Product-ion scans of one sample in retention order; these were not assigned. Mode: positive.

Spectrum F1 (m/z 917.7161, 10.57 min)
917.7176:999 316.1689:120 637.4782:105 319.2257:94 597.4911:65 261.2185:58 601.5150:53 599.4998:42 913.7307:40 600.5101:40

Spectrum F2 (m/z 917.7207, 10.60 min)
917.7206:999 316.1679:136 637.4743:80 597.4858:77 599.5012:58 913.7313:57 601.5186:53 319.2210:50 261.2208:49 600.5035:45

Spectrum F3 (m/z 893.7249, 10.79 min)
893.7220:999 319.2238:77 891.6975:58 613.4762:56 637.4833:44 575.5023:40 184.0757:39 615.4987:38 597.4830:37 576.5110:36

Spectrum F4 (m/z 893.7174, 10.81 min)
893.7203:999 891.7060:56 597.4894:56 319.2253:52 613.4783:52 637.4811:47 576.5079:42 575.5009:39 316.1608:39 598.4914:37

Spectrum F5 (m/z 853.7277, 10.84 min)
853.7296:999 597.4917:474 603.5324:305 598.4881:214 184.0715:159 541.4608:139 851.5338:93 604.5383:81 175.1334:71 575.5079:66

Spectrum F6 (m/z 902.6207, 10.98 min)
902.6212:999 505.3332:35 601.5266:34 575.4966:32 157.1077:26 577.5390:25 115.0789:25 603.5517:22

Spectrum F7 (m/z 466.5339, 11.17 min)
466.5349:999 242.2866:29

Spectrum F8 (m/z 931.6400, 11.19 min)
931.6417:999 679.4637:44 563.3796:23 621.4205:23 505.3360:23 576.5136:22

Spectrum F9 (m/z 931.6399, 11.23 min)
931.6370:999 929.1546:35 591.3791:30 599.5139:30 505.3352:29 603.5361:27 601.4958:27 765.5030:27 575.5031:26 928.6495:26

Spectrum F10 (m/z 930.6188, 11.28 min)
930.6194:999 591.3686:73 575.4979:38 87.0460:31 533.3361:30 707.4795:26 928.6339:26 649.4158:24 99.0795:23

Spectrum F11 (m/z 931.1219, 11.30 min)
931.1177:999 928.6491:53 475.2868:48 575.4991:46 601.5220:46 603.5264:41 707.4622:37 881.5767:32 927.7303:32

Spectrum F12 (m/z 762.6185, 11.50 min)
184.0733:999 762.6255:286 760.5831:127 500.3951:125 185.0762:85 501.3949:83 498.3797:70 603.5370:69 164.0047:42 625.5195:41

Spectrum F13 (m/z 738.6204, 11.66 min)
738.6255:999 474.3798:443 603.5354:361 500.3885:195 735.4490:192 236.1496:93 475.3878:84 736.4463:80 164.0057:67 736.6096:66

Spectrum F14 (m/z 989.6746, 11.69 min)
989.6742:999 99.0800:43 475.2890:35

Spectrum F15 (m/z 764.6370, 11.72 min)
764.6390:999 184.0736:430 500.3975:335 501.4023:171 164.0061:144 625.5129:117 603.5312:116 762.6286:105 236.1491:92 482.3822:92

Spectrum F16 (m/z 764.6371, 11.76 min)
764.6388:999 184.0723:453 500.3918:441 101.0715:346 501.3997:139 164.0091:139 625.5210:120 603.5321:119 762.6212:91 120.9658:80

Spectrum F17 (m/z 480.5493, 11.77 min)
480.5495:999 254.2838:44

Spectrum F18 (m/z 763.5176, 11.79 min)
101.0716:999 184.0734:395 500.3963:138 102.0742:67 164.0070:57 185.0757:43 501.3921:37 760.5780:35 98.0712:33 607.3959:30

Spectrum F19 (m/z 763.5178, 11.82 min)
101.0712:999 184.0731:399 500.3936:107 760.5808:71 102.0733:46 501.3996:45 603.5363:30 185.0780:28 761.5877:26 551.3273:20

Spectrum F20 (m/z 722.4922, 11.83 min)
685.4368:999 607.3922:843 551.3302:807 663.4536:612 495.2657:585 664.4584:312 552.3316:294 686.4399:292 608.3946:230 496.2725:179

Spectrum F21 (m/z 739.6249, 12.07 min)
739.6284:999 474.3796:920 603.5365:790 184.0740:658 500.3917:293 185.0775:203 236.1480:179 475.3849:140 736.4510:133 308.2995:123

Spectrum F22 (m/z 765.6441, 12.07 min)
184.0732:999 185.0762:257 762.5925:147 500.3970:147 765.6432:146 186.0777:113 763.5964:38 501.4006:28 125.0002:25 761.5853:23

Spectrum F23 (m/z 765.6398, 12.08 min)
184.0731:999 185.0764:268 765.6443:140 762.5920:100 186.0774:94 500.3939:93 501.3964:37 763.5883:33 125.0014:28 164.0090:27

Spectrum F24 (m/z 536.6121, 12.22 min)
536.6125:999 282.2769:263 534.5659:189 283.2810:52 299.3023:45 284.3241:44 281.2948:40 271.3201:38

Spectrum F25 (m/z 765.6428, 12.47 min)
184.0730:999 185.0765:232 186.0774:125 762.5898:121 765.6437:75 500.3938:69 124.9995:31 763.5910:29 761.5848:21

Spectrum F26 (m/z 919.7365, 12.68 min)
919.7368:999 917.7213:477 319.2234:103 639.4968:97 637.4717:52 640.4854:46 321.2364:41

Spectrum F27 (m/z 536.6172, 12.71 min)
536.6125:999 284.2950:185 282.2788:150 256.2629:113 534.5640:70

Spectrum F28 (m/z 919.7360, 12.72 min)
919.7374:999 917.7215:740 319.2264:135 639.5033:96 637.4811:94 321.2376:79 640.4973:56 638.4775:42

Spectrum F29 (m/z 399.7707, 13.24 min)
339.2208:999 331.2151:527 357.2325:409 163.0142:225 313.2040:193 340.2228:184 321.2102:148 125.0005:128 86.0963:123 184.0736:106

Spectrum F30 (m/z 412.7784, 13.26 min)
339.2210:999 357.2328:368 340.2257:178 337.2043:177 163.0149:141 321.2106:112 124.9995:104 184.0737:75 358.2324:68 216.9780:63

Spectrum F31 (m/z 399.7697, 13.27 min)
339.2213:999 331.2148:487 357.2296:369 163.0148:238 313.2073:219 124.9999:180 340.2247:164 321.2092:149 133.9709:120 86.0972:105

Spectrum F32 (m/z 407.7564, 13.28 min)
355.1944:999 331.2153:444 163.0152:434 335.1687:331 353.1752:290 337.1848:274 256.0045:253 124.9990:240 86.0974:220 184.0719:205

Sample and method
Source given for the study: food metagenome
Instrument: maXis
Run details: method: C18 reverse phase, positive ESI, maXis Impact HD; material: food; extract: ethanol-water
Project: GFOP - Food - Plate1-26;28
Keywords: Food, Global FoodOmics, GFOP, Beverage
Accession: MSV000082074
